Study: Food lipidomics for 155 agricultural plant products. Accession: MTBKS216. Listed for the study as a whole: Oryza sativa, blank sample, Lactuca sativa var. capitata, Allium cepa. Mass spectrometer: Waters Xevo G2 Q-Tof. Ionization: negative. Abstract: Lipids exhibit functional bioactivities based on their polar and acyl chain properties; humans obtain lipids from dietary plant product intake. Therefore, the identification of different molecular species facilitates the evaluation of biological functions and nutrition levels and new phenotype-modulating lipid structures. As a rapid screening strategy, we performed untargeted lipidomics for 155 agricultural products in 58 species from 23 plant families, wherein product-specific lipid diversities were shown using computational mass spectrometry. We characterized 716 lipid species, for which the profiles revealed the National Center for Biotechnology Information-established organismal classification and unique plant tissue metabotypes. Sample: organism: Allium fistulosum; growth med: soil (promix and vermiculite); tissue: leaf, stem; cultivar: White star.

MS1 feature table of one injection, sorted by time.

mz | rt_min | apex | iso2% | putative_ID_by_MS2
714.5466 | 3.77 | 1.4e3 | - |
158.9753 | 3.77 | 1.0e3 | - |
745.5042 | 3.80 | 7.9e4 | 11 | PG 34:2, C40H75O10P [M-H]-
1520.0288 | 3.80 | 1.9e4 | - |
824.5457 | 3.80 | 1.5e4 | 16 | PC 36:5, C44H78NO8P [M+HCOO]-
1492.0162 | 3.80 | 9.4e3 | 35 |
843.5293 | 3.80 | 8.7e3 | 18 |
736.4936 | 3.80 | 7.9e3 | - |
684.4744 | 3.80 | 4.2e3 | - |
1461.0449 | 3.80 | 1.5e3 | - |
709.4816 | 3.84 | 2.0e4 | - | *OCC(COP(=O)(O)OC)O* with * = 2 chains, 36:4 in total, C40H71O8P [M-H]-
1455.9945 | 3.84 | 2.3e3 | - |
845.4288 | 3.84 | 1.3e3 | - |
960.5990 | 3.87 | 5.6e4 | - |
719.4880 | 3.87 | 1.4e4 | - | C38H73O10P [M-H]-
795.5302 | 3.87 | 2.7e3 | - |
949.5684 | 3.87 | 1.8e3 | - |
976.5932 | 3.90 | 2.2e3 | - |
800.5470 | 3.93 | 3.7e4 | 15 | PC 34:3, C42H78NO8P [M+HCOO]-
721.5035 | 3.93 | 2.3e4 | - | PG 32:0, C38H75O10P [M-H]-
771.5179 | 3.93 | 1.1e3 | - |
821.5421 | 3.96 | 1.0e5 | 16 |
712.4945 | 3.96 | 2.2e4 | - | PE 34:3, C39H72NO8P [M-H]-
383.3550 | 3.96 | 1.7e4 | - |
1489.0446 | 3.96 | 2.7e3 | - |
840.5780 | 3.96 | 1.7e3 | - |
776.5286 | 3.96 | 1.4e3 | - |
935.5260 | 3.96 | 1.2e3 | - |
826.5625 | 3.99 | 6.3e4 | 14 |
685.4844 | 3.99 | 3.3e4 | - | C38H70O8P-
1463.0308 | 3.99 | 3.4e3 | - |
700.5020 | 3.99 | 2.0e3 | - |
845.5473 | 3.99 | 1.4e3 | - |
813.5185 | 3.99 | 1.2e3 | - |
741.5260 | 3.99 | 1.2e3 | - |
788.5363 | 3.99 | 1.1e3 | - |
775.5337 | 3.99 | 1.1e3 | - |
738.5098 | 4.02 | 4.1e4 | - | PE 36:4, C41H74NO8P [M-H]-
747.5220 | 4.02 | 1.9e4 | - | PG 34:1, C40H77O10P [M-H]-
687.4891 | 4.02 | 2.8e3 | - |
861.5634 | 4.02 | 1.4e3 | - |
176.8416 | 4.02 | 1.0e3 | - |
961.6123 | 4.06 | 3.6e4 | 18 |
711.4968 | 4.06 | 4.3e3 | - |
915.6101 | 4.06 | 3.6e3 | - |
978.5981 | 4.06 | 1.3e3 | - |
847.5596 | 4.09 | 4.2e3 | - |
989.6355 | 4.11 | 1.4e3 | - |
852.5812 | 4.11 | 1.2e3 | - |
773.5344 | 4.13 | 3.0e3 | - |
1560.1288 | 4.13 | 2.8e3 | - |
802.5612 | 4.15 | 8.4e4 | 15 |
798.5464 | 4.15 | 1.2e4 | - |
742.5423 | 4.15 | 2.5e3 | - |
1472.0719 | 4.18 | 4.5e3 | - |
1468.0537 | 4.18 | 2.1e3 | - |
1474.0804 | 4.18 | 1.5e3 | - |
714.5087 | 4.20 | 1.0e5 | 11 |
823.5588 | 4.20 | 3.9e4 | 15 |
987.6250 | 4.20 | 1.2e4 | - |
1493.0630 | 4.20 | 7.1e3 | - |
1430.0261 | 4.20 | 4.0e3 | - |
813.5301 | 4.20 | 1.8e3 | - |
748.5257 | 4.20 | 1.5e3 | - |
841.5532 | 4.20 | 8.5e2 | - |
658.5416 | 4.24 | 1.3e3 | - |
768.5578 | 4.24 | 9.1e2 | - |
828.5767 | 4.27 | 2.5e4 | 13 |
740.5242 | 4.27 | 9.6e3 | - | PE 36:3, C41H76NO8P [M-H]-
612.5378 | 4.27 | 4.4e3 | - |
963.6260 | 4.29 | 1.6e3 | - |
746.5701 | 4.32 | 1.3e4 | - |
749.5339 | 4.32 | 6.6e3 | 14 | C40H79O10P [M-H]-
178.8419 | 4.32 | 2.9e3 | - |
467.4516 | 4.32 | 1.5e3 | - |
967.5030 | 4.32 | 9.3e2 | - |
180.8413 | 4.33 | 1.3e3 | - |
811.5598 | 4.33 | 9.9e2 | - |
766.5402 | 4.36 | 9.7e3 | 16 |
854.5901 | 4.36 | 2.4e3 | - |
158.9745 | 4.36 | 1.0e3 | - |
799.5590 | 4.38 | 1.7e4 | - |
816.5628 | 4.38 | 3.6e3 | - |
789.5311 | 4.38 | 3.3e3 | - |
713.5122 | 4.38 | 2.5e3 | - |
729.5269 | 4.38 | 8.8e2 | - |
411.3836 | 4.39 | 7.4e3 | 5 |
486.3962 | 4.42 | 1.6e4 | - | C31H52NO3-
989.6447 | 4.42 | 5.3e3 | - |
1392.9060 | 4.42 | 4.8e3 | - |
1317.8990 | 4.42 | 1.8e3 | - |
941.4868 | 4.44 | 2.0e3 | 80 |
1319.8992 | 4.44 | 1.3e3 | - |
1002.5418 | 4.44 | 1.1e3 | - |
951.5133 | 4.46 | 3.3e5 | 42 |
965.5307 | 4.46 | 1.0e4 | 44 |
968.5103 | 4.46 | 5.2e3 | 31 |
952.6699 | 4.46 | 2.5e3 | - |
748.5850 | 4.46 | 2.0e3 | - |
1095.3884 | 4.46 | 9.2e2 | - |
1003.4727 | 4.46 | 9.1e2 | - |
517.3907 | 4.48 | 6.9e3 | - |
1065.4942 | 4.48 | 4.8e3 | 65 |
1424.9071 | 4.48 | 4.6e3 | - |
717.5281 | 4.48 | 1.7e3 | - |
992.5387 | 4.48 | 9.2e2 | - |
176.8433 | 4.51 | 1.7e3 | - |
804.5763 | 4.53 | 8.3e3 | 18 |
825.5757 | 4.55 | 1.3e4 | 17 |
815.5448 | 4.55 | 2.8e3 | - |
843.5680 | 4.55 | 1.1e3 | - |
939.5493 | 4.55 | 9.4e2 | - |
742.5392 | 4.59 | 1.4e4 | 12 |
585.4927 | 4.59 | 1.3e3 | - |
732.5907 | 4.61 | 3.7e3 | - |
770.5672 | 4.62 | 8.5e2 | - |
830.5918 | 4.63 | 1.5e4 | 16 | PC 36:2, C44H84NO8P [M+HCOO]-
768.5508 | 4.65 | 1.6e3 | - |
367.3581 | 4.66 | 7.5e3 | - |
601.4855 | 4.66 | 3.8e3 | - |
581.5269 | 4.66 | 2.8e3 | - |
801.5725 | 4.66 | 1.0e3 | - |
820.5583 | 4.66 | 9.6e2 | - |
109.0413 | 4.67 | 1.4e3 | - |
762.5949 | 4.67 | 1.4e3 | - |
990.5323 | 4.70 | 1.5e3 | 62 |
1274.8748 | 4.70 | 1.4e3 | - |
951.5125 | 4.72 | 5.2e4 | 47 |
1066.4924 | 4.72 | 1.7e3 | - |
969.5037 | 4.72 | 1.2e3 | - |
965.5363 | 4.72 | 1.0e3 | - |
774.6009 | 4.74 | 1.5e4 | - |
941.4836 | 4.74 | 1.1e3 | 73 |
969.5203 | 4.74 | 1.1e3 | - |
1551.2135 | 4.74 | 8.9e2 | - |
493.4659 | 4.76 | 1.8e3 | - |
874.5357 | 4.76 | 1.1e3 | - |
872.5705 | 4.77 | 1.2e3 | - |
850.6197 | 4.80 | 2.6e3 | 49 |
974.6204 | 4.80 | 1.1e3 | - |
819.5550 | 4.80 | 8.9e2 | - |
827.5867 | 4.80 | 5.8e3 | 16 |
860.6461 | 4.80 | 4.7e3 | - |
814.6357 | 4.80 | 2.2e3 | 28 |
832.5908 | 4.80 | 1.2e3 | - |
857.6080 | 4.80 | 8.6e2 | - |
817.5649 | 4.81 | 1.4e3 | - |
100.9335 | 4.81 | 1.7e3 | - |
877.6447 | 4.81 | 1.4e3 | - |
826.5656 | 4.81 | 1.2e3 | - |
820.5619 | 4.81 | 9.3e2 | - |
746.6097 | 4.82 | 1.9e3 | - |
844.5899 | 4.82 | 1.1e3 | - |
180.8401 | 4.82 | 1.1e3 | - |
824.5453 | 4.86 | 8.8e2 | - |
514.4281 | 4.87 | 3.0e3 | - |
856.6021 | 4.87 | 1.8e3 | - |
1554.2369 | 4.87 | 9.4e2 | 72 |
776.6181 | 4.88 | 2.1e4 | 11 |
758.6082 | 4.88 | 6.4e3 | 15 |
874.5826 | 4.88 | 1.3e3 | - |
876.5460 | 4.88 | 1.2e3 | 42 |
1212.7794 | 4.90 | 1.4e3 | 55 |
450.3536 | 4.90 | 1.1e3 | - |
1166.7783 | 4.90 | 1.1e3 | - |
935.5186 | 4.91 | 4.8e3 | 37 |
997.5211 | 4.93 | 1.6e3 | 45 |
788.6184 | 4.94 | 2.3e3 | - |
158.9764 | 4.94 | 1.0e3 | - |
545.4229 | 4.95 | 3.6e3 | - |
842.6326 | 4.95 | 9.2e2 | - |
832.6051 | 4.96 | 1.7e3 | - |
588.5003 | 4.96 | 1.3e3 | - |
659.5258 | 4.98 | 5.7e3 | - |
542.4951 | 4.98 | 4.5e3 | 10 |
615.5351 | 4.98 | 1.2e3 | - |
998.5306 | 4.98 | 1.2e3 | - |
613.5205 | 4.99 | 1.0e4 | 10 | C40H69O4-
828.6040 | 5.01 | 9.1e2 | - |
760.6220 | 5.05 | 1.6e4 | 11 |
860.5498 | 5.05 | 1.2e3 | 27 |
874.6679 | 5.05 | 9.3e2 | - |
770.5728 | 5.06 | 3.7e3 | - |
953.5277 | 5.07 | 2.0e3 | - |
791.6459 | 5.10 | 1.0e3 | - |
790.6325 | 5.11 | 2.0e3 | - |
858.6142 | 5.11 | 2.1e3 | - |
969.5250 | 5.13 | 4.6e3 | 47 |
772.6176 | 5.13 | 1.4e3 | 20 |
842.5894 | 5.13 | 8.9e2 | - |
609.5572 | 5.13 | 2.9e3 | - |
883.5415 | 5.13 | 1.8e3 | - |
802.6307 | 5.14 | 4.8e3 | 16 |
997.5282 | 5.14 | 9.2e2 | - |
802.6382 | 5.15 | 4.3e3 | 18 |
180.8379 | 5.15 | 9.5e2 | - |
1052.5155 | 5.17 | 5.4e3 | - |
975.5569 | 5.17 | 1.9e3 | - |
989.5027 | 5.18 | 2.8e3 | 43 |
1288.9273 | 5.18 | 2.5e3 | - |
